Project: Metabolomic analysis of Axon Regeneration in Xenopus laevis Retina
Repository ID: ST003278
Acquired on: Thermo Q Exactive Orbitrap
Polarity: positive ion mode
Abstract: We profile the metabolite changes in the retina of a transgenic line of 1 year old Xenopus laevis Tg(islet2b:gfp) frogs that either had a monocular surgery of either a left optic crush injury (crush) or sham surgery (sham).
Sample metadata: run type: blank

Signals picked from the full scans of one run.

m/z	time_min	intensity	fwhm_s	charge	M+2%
282.3147	0.51	3.6e5	5	1	-
233.2006	0.51	3.6e5	4	1	-
256.1747	0.51	3.4e5	6	1	-
349.1822	0.51	3.2e5	6	1	-
336.2733	0.51	3.1e5	5	1	-
387.0859	0.51	3.0e5	5	1	11
139.1226	0.51	3.0e5	5	-	-
146.1172	0.51	3.0e5	4	-	-
350.1657	0.51	2.9e5	5	1	13
278.0664	0.51	2.8e5	4	2	-
291.2155	0.51	2.6e5	4	-	-
217.0771	0.51	2.6e5	4	-	-
195.1222	0.51	2.3e5	5	-	-
228.2680	0.51	2.3e5	5	1	-
165.0505	0.51	2.2e5	4	1	-
328.2320	0.51	2.1e5	5	1	-
212.1487	0.51	2.1e5	8	-	-
167.1539	0.51	2.1e5	5	-	-
174.1848	0.51	2.0e5	4	-	-
271.1508	0.51	1.7e5	6	-	-
322.1345	0.51	1.7e5	7	-	-
346.3094	0.51	1.7e5	5	1	-
259.1508	0.51	1.5e5	5	-	-
341.2651	0.51	1.5e5	5	1	-
620.4351	0.51	1.5e5	5	1	-
289.1402	0.51	1.4e5	6	-	-
155.1538	0.51	1.4e5	4	-	-
239.1481	0.51	1.4e5	4	-	-
245.1352	0.51	1.4e5	4	-	-
320.2883	0.51	1.3e5	5	-	-
224.1850	0.51	1.3e5	6	-	-
318.2782	0.51	1.2e5	5	-	-
493.3121	0.51	1.2e5	6	1	-
327.2496	0.51	1.2e5	6	-	-
277.1043	0.51	1.2e5	6	-	-
321.1300	0.51	1.1e5	5	-	-
118.1226	0.51	1.1e5	6	-	-
437.2345	0.51	1.1e5	6	-	-
255.1559	0.51	1.1e5	5	-	-
478.2916	0.51	1.1e5	5	1	-
295.0874	0.51	1.1e5	5	1	-
229.1404	0.51	1.1e5	4	-	-
449.2859	0.51	1.1e5	5	-	-
364.3409	0.51	1.1e5	6	-	-
196.0034	0.51	1.1e5	4	-	-
409.1821	0.51	9.9e4	5	-	-
355.1233	0.51	9.8e4	5	1	-
290.1660	0.51	9.6e4	4	-	-
270.2784	0.51	9.3e4	5	-	-
405.0521	0.51	9.1e4	6	-	-
634.4506	0.51	9.0e4	5	-	-
527.2731	0.51	8.6e4	5	1	-
483.2470	0.51	8.6e4	6	1	34
313.3202	0.51	8.6e4	6	-	-
314.3043	0.51	8.6e4	6	-	-
116.1070	0.51	8.5e4	5	-	-
537.3382	0.51	8.4e4	5	-	-
320.2938	0.51	8.3e4	5	-	-
242.2835	0.51	8.1e4	5	-	-
347.1298	0.51	8.0e4	6	-	-
315.1770	0.51	7.8e4	6	-	-
371.2393	0.51	7.7e4	5	-	-
231.1196	0.51	7.5e4	5	-	-
355.2808	0.51	7.4e4	7	-	-
553.3120	0.51	7.3e4	5	-	-
295.0779	0.51	7.2e4	5	-	-
254.1954	0.51	7.2e4	13	-	-
380.2126	0.51	7.2e4	5	-	-
338.1658	0.51	7.0e4	14	-	-
187.0936	0.51	6.9e4	6	-	-
581.3643	0.51	6.9e4	6	-	-
453.2082	0.51	6.9e4	5	-	-
502.3722	0.51	6.9e4	5	1	-
293.1078	0.51	6.7e4	5	-	-
597.3380	0.51	6.6e4	5	-	-
587.2731	0.51	6.4e4	6	-	-
319.2829	0.51	6.3e4	4	-	-
158.1536	0.51	6.3e4	6	-	-
615.3254	0.51	6.0e4	5	-	-
338.2598	0.51	6.0e4	6	-	-
233.1741	0.51	6.0e4	5	-	-
405.2598	0.51	6.0e4	5	-	-
481.2605	0.51	5.9e4	6	-	-
329.1925	0.51	5.9e4	5	-	-
207.1586	0.51	5.9e4	5	-	-
91.0544	0.51	5.7e4	9	-	-
389.2563	0.51	5.7e4	11	-	-
408.2439	0.51	5.7e4	12	-	-
171.1487	0.51	5.6e4	5	-	-
641.3643	0.51	5.6e4	6	-	-
507.3277	0.51	5.6e4	6	-	-
270.3146	0.51	5.5e4	6	-	-
299.3052	0.51	5.5e4	6	-	-
403.1921	0.51	5.5e4	6	-	-
452.3203	0.51	5.4e4	6	-	-
237.1689	0.51	5.4e4	5	-	-
258.2783	0.51	5.3e4	8	-	-
303.1406	0.51	5.3e4	5	-	-
392.2124	0.51	5.2e4	5	-	-
172.9793	0.51	5.2e4	6	-	-
612.3669	0.51	5.2e4	5	-	-
457.2757	0.51	5.1e4	5	-	-
625.3903	0.51	5.0e4	6	-	-
193.1430	0.51	4.9e4	7	-	-
439.2209	0.51	4.8e4	6	-	-
228.2316	0.51	4.8e4	5	-	-
347.1820	0.51	4.8e4	6	-	-
283.1741	0.51	4.8e4	5	-	-
252.2162	0.51	4.7e4	7	-	-
148.0964	0.51	4.7e4	5	-	-
259.1145	0.51	4.7e4	5	-	-
462.2965	0.51	4.7e4	5	-	-
385.2911	0.51	4.7e4	5	-	-
155.1175	0.51	4.6e4	4	-	-
294.2266	0.51	4.5e4	7	-	-
293.0445	0.51	4.5e4	5	-	-
183.1618	0.51	4.4e4	5	-	-
497.2343	0.51	4.3e4	5	-	-
428.3359	0.51	4.3e4	6	-	-
257.1353	0.51	4.3e4	6	-	-
378.1969	0.51	4.3e4	5	-	-
199.0007	0.51	4.2e4	8	-	-
374.3406	0.51	4.2e4	6	-	-
132.1017	0.51	4.1e4	5	-	-
366.1970	0.51	4.1e4	5	-	-
705.1329	0.51	4.1e4	5	-	-
329.1714	0.51	4.0e4	5	-	-
373.2186	0.51	4.0e4	5	-	-
299.1823	0.51	4.0e4	6	-	-
206.1018	0.51	4.0e4	5	-	-
555.1621	0.51	4.0e4	5	-	-
136.0615	0.51	3.7e4	6	-	-
463.3013	0.51	3.7e4	6	-	-
114.0913	0.51	3.7e4	7	-	-
597.1298	0.51	3.6e4	5	-	-
134.1173	0.51	3.5e4	5	-	-
86.0968	0.53	5.3e5	5	-	-
102.0915	0.53	3.9e5	5	-	-
268.2111	0.53	3.0e5	5	1	-
342.1010	0.53	2.8e5	12	-	-
326.2528	0.53	2.4e5	5	-	-
69.0453	0.53	2.3e5	4	-	-
602.2359	0.53	2.0e5	6	1	-
566.3439	0.53	1.9e5	6	-	-
87.0921	0.53	1.8e5	5	-	-
102.0552	0.53	1.7e5	4	-	-
106.0458	0.53	1.2e5	4	-	-
372.2581	0.53	1.2e5	5	-	-
74.0960	0.53	1.1e5	5	-	-
630.2672	0.53	1.0e5	11	1	-
678.4768	0.53	7.7e4	5	-	-
551.2521	0.53	7.6e4	13	-	-
97.0763	0.53	6.8e4	5	-	-
742.4484	0.53	6.0e4	12	-	-
893.2092	0.53	5.5e4	5	-	-
543.2470	0.53	5.3e4	6	-	-
516.3879	0.53	5.2e4	5	-	-
659.3514	0.53	4.8e4	11	-	-
458.3462	0.53	4.7e4	6	-	-
434.2656	0.53	4.5e4	6	-	-
595.3797	0.53	4.4e4	5	-	-
766.5296	0.53	4.3e4	6	-	-
536.3639	0.53	4.0e4	5	-	-
482.4039	0.53	4.0e4	6	-	-
655.3801	0.53	3.8e4	5	-	-
591.4280	0.53	3.7e4	5	-	-
438.3777	0.53	3.6e4	6	-	-
424.3620	0.53	3.5e4	5	-	-
452.3932	0.53	3.5e4	5	-	-
342.1011	0.62	3.2e5	4	1	-
132.0031	0.62	1.5e5	4	-	-
87.0921	0.68	1.3e5	7	-	-
206.0771	0.69	6.2e4	9	-	-
252.2162	0.69	4.6e4	9	-	-
182.1899	0.70	5.4e5	4	1	-
387.0859	0.70	5.2e5	4	1	-
256.1747	0.70	5.1e5	4	1	-
278.0664	0.70	4.9e5	4	2	-
146.1172	0.70	4.8e5	4	-	-
240.1799	0.70	4.6e5	4	1	-
139.1226	0.70	4.2e5	4	1	-
130.1588	0.70	4.1e5	4	-	-
336.2733	0.70	3.9e5	4	1	-
228.2680	0.70	3.8e5	4	1	-
69.0453	0.70	3.8e5	4	-	-
146.9800	0.70	3.7e5	4	-	-
371.0911	0.70	3.6e5	4	1	-
217.0771	0.70	3.4e5	4	1	-
195.1222	0.70	3.4e5	4	-	-
212.1487	0.70	3.4e5	5	-	-
291.2155	0.70	3.3e5	4	-	-
88.1124	0.70	3.3e5	4	-	-
167.1539	0.70	3.2e5	4	-	-
350.1657	0.70	3.2e5	4	1	19
495.0891	0.70	3.2e5	4	1	13
532.3830	0.70	3.1e5	8	-	-
393.2082	0.70	3.1e5	4	1	-
576.4092	0.70	2.9e5	8	1	-
566.3440	0.70	2.9e5	7	1	28
271.1508	0.70	2.9e5	4	-	-
165.0505	0.70	2.9e5	4	-	-
114.1277	0.70	2.8e5	4	-	-
365.1561	0.70	2.8e5	4	1	-
328.2319	0.70	2.8e5	4	1	-
610.3701	0.70	2.7e5	7	1	30
259.1508	0.70	2.7e5	4	-	-
174.1848	0.70	2.6e5	4	-	-
245.1352	0.70	2.6e5	4	-	-
309.2260	0.70	2.5e5	4	-	-
522.3177	0.70	2.4e5	4	1	26
341.2652	0.70	2.4e5	4	1	-
620.4352	0.70	2.4e5	7	1	-
488.3568	0.70	2.4e5	7	-	-
90.0917	0.70	2.3e5	5	-	-
100.1123	0.70	2.3e5	4	-	-
277.1042	0.70	2.3e5	4	-	-
82.0530	0.70	2.3e5	5	-	-
155.1539	0.70	2.2e5	4	-	-
318.2782	0.70	2.2e5	4	-	-
321.1300	0.70	2.2e5	4	-	-
493.3120	0.70	2.1e5	4	1	-
289.1402	0.70	2.1e5	4	-	-
322.1345	0.70	2.0e5	5	1	-
354.2839	0.70	2.0e5	7	1	-
327.2496	0.70	2.0e5	4	-	-
511.0841	0.70	2.0e5	4	1	-
141.1383	0.70	1.9e5	4	-	-
579.1596	0.70	1.9e5	4	1	-
654.3961	0.70	1.9e5	8	1	32
409.1822	0.70	1.9e5	4	1	-
537.3384	0.70	1.8e5	4	1	-
141.1019	0.70	1.8e5	4	-	-
371.2393	0.70	1.8e5	4	-	-
449.2860	0.70	1.8e5	4	1	-
242.2835	0.70	1.7e5	4	-	-
233.0780	0.70	1.7e5	4	-	-
255.1559	0.70	1.7e5	4	-	-
590.4245	0.70	1.7e5	4	1	-
348.3250	0.70	1.7e5	4	1	-
664.4612	0.70	1.7e5	7	1	-
239.1482	0.70	1.7e5	4	-	-
444.3307	0.70	1.6e5	8	1	-
355.1234	0.70	1.6e5	4	-	-
118.1226	0.70	1.6e5	7	-	-
527.2731	0.70	1.5e5	4	1	36
270.2784	0.70	1.5e5	4	-	-
322.2943	0.70	1.5e5	7	-	-
453.2082	0.70	1.5e5	4	-	-
634.4508	0.70	1.5e5	7	1	-
546.3986	0.70	1.5e5	7	1	-
295.0779	0.70	1.5e5	4	-	-
698.4223	0.70	1.5e5	4	1	32
116.1070	0.70	1.4e5	4	-	-
483.2469	0.70	1.4e5	4	1	32
478.2918	0.70	1.4e5	8	1	26
88.0761	0.70	1.4e5	4	-	-
355.2807	0.70	1.4e5	4	-	-
597.3380	0.70	1.4e5	4	1	-
405.0521	0.70	1.4e5	6	-	-
553.3121	0.70	1.4e5	4	1	-
90.9770	0.70	1.4e5	4	-	-
320.2938	0.70	1.4e5	4	-	-
315.1769	0.70	1.3e5	4	-	-
296.2937	0.70	1.3e5	4	-	-
631.2991	0.70	1.3e5	4	-	-
312.2887	0.70	1.3e5	4	-	-
479.0941	0.70	1.3e5	4	-	-
425.2859	0.70	1.3e5	4	-	-
295.0874	0.70	1.3e5	5	-	-
372.2582	0.70	1.2e5	12	-	-
329.1924	0.70	1.2e5	4	-	-
231.1197	0.70	1.2e5	4	-	-
229.1405	0.70	1.2e5	4	-	-
290.1660	0.70	1.2e5	4	-	-
641.3644	0.70	1.2e5	4	-	-
254.1954	0.70	1.2e5	4	-	-
317.0483	0.70	1.1e5	6	-	-
336.3098	0.70	1.1e5	7	-	-
146.0185	0.70	1.1e5	7	-	-
571.2992	0.70	1.1e5	4	-	-
405.2598	0.70	1.1e5	4	-	-
708.4873	0.70	1.1e5	6	1	-
91.0544	0.70	1.1e5	4	-	-
587.2731	0.70	1.1e5	4	1	48
97.0763	0.70	1.1e5	5	-	-
144.1380	0.70	1.1e5	4	-	-
678.4769	0.70	1.0e5	6	1	-
270.3146	0.70	1.0e5	4	-	-
502.3724	0.70	1.0e5	8	-	-
507.3276	0.70	1.0e5	4	-	-
303.1406	0.70	1.0e5	4	-	-
472.3619	0.70	1.0e5	4	-	-
121.9743	0.70	9.9e4	4	-	-
347.1820	0.70	9.9e4	4	-	-
153.1382	0.70	9.9e4	4	-	-
391.1923	0.70	9.8e4	4	-	-
581.3646	0.70	9.7e4	8	-	-
293.1079	0.70	9.6e4	4	-	-
330.3145	0.70	9.5e4	4	-	-
364.3410	0.70	9.5e4	7	-	-
338.1658	0.70	9.4e4	5	-	-
158.1536	0.70	9.4e4	4	-	-
497.2342	0.70	9.3e4	4	-	-
347.1298	0.70	9.2e4	5	-	-
172.9793	0.70	9.1e4	8	-	-
675.3254	0.70	9.0e4	4	-	-
259.1145	0.70	8.9e4	5	-	-
543.2470	0.70	8.9e4	4	-	-
403.0809	0.70	8.7e4	4	-	-
742.4486	0.70	8.7e4	4	-	-
293.0445	0.70	8.7e4	4	-	-
302.2834	0.70	8.6e4	4	-	-
463.3012	0.70	8.6e4	4	-	-
272.2938	0.70	8.3e4	5	-	-
615.3254	0.70	8.2e4	4	1	-
228.2316	0.70	8.2e4	4	-	-
625.3906	0.70	8.2e4	4	-	-
408.2437	0.70	8.1e4	4	-	-
380.2126	0.70	8.1e4	4	-	-
457.2757	0.70	8.1e4	4	-	-
172.1691	0.70	8.0e4	4	-	-
201.1092	0.70	7.9e4	5	-	-
171.1487	0.70	7.8e4	4	-	-
595.3797	0.70	7.8e4	4	-	-
509.2863	0.70	7.8e4	5	-	-
551.3536	0.70	7.7e4	4	-	-
329.1715	0.70	7.7e4	4	-	-
385.2913	0.70	7.4e4	4	-	-
148.0964	0.70	7.4e4	6	-	-
439.2208	0.70	7.4e4	4	-	-
374.3406	0.70	7.3e4	7	-	-
893.2094	0.70	7.3e4	4	1	50
257.1353	0.70	7.2e4	4	-	-
186.1848	0.70	7.2e4	4	-	-
434.2656	0.70	7.2e4	5	-	-
389.2563	0.70	7.2e4	10	-	-
237.1690	0.70	7.2e4	4	-	-
555.1624	0.70	7.1e4	4	-	-
155.1175	0.70	7.1e4	6	-	-
132.1017	0.70	7.1e4	7	-	-
421.0469	0.70	7.1e4	4	-	-
428.3358	0.70	7.0e4	7	-	-
516.3879	0.70	7.0e4	4	-	-
567.3280	0.70	6.9e4	8	-	-
213.1091	0.70	6.9e4	4	-	-
75.0940	0.70	6.9e4	5	-	-
317.1926	0.70	6.9e4	6	-	-
148.9931	0.70	6.8e4	5	-	-
722.5029	0.70	6.8e4	7	-	-
705.1333	0.70	6.8e4	4	-	-
81.9883	0.70	6.8e4	4	-	-
118.0862	0.70	6.8e4	7	-	-
719.3518	0.70	6.8e4	5	-	-
389.2498	0.70	6.7e4	7	-	-
373.2186	0.70	6.7e4	5	-	-
506.3233	0.70	6.7e4	4	-	-
452.3206	0.70	6.7e4	6	-	-
183.1618	0.70	6.6e4	6	-	-
611.3542	0.70	6.5e4	5	-	-
254.2835	0.70	6.5e4	4	-	-
107.9669	0.70	6.5e4	15	-	-
597.1299	0.70	6.5e4	4	-	-
200.2004	0.70	6.3e4	7	-	-
399.3069	0.70	6.3e4	6	-	-
458.3460	0.70	6.2e4	8	-	-
117.1022	0.70	6.1e4	6	-	-
101.1075	0.70	6.1e4	14	-	-
392.2124	0.70	6.1e4	4	-	-
659.3513	0.70	6.1e4	6	-	-
339.1192	0.70	6.1e4	4	-	-
462.2966	0.70	6.0e4	4	-	-
655.3800	0.70	5.9e4	4	-	-
129.1384	0.70	5.9e4	6	-	-
508.3315	0.70	5.8e4	5	-	-
786.4747	0.70	5.8e4	5	-	-
270.2422	0.70	5.7e4	4	-	-
240.9664	0.70	5.7e4	6	-	-
299.1823	0.70	5.5e4	4	-	-
355.1142	0.70	5.5e4	7	-	-
571.1206	0.70	5.5e4	6	-	-
280.2992	0.70	5.5e4	5	-	-
193.1430	0.70	5.4e4	7	-	-
366.1971	0.70	5.4e4	4	-	-
347.1666	0.70	5.4e4	5	-	-
378.1969	0.70	5.4e4	6	-	-
685.3905	0.70	5.3e4	7	-	-
294.2265	0.70	5.2e4	4	-	-
407.0489	0.70	5.2e4	7	-	-
214.2160	0.70	5.2e4	6	-	-
408.3673	0.70	5.1e4	9	-	-
541.2605	0.70	5.1e4	6	-	-
283.1742	0.70	5.0e4	6	-	-
669.4165	0.70	5.0e4	6	-	-
419.2754	0.70	5.0e4	5	-	-
752.5134	0.70	4.9e4	6	-	-
699.4059	0.70	4.9e4	8	-	-
339.1287	0.70	4.9e4	6	-	-
361.1453	0.70	4.8e4	4	-	-
639.4058	0.70	4.7e4	7	-	-
405.2078	0.70	4.6e4	7	-	-
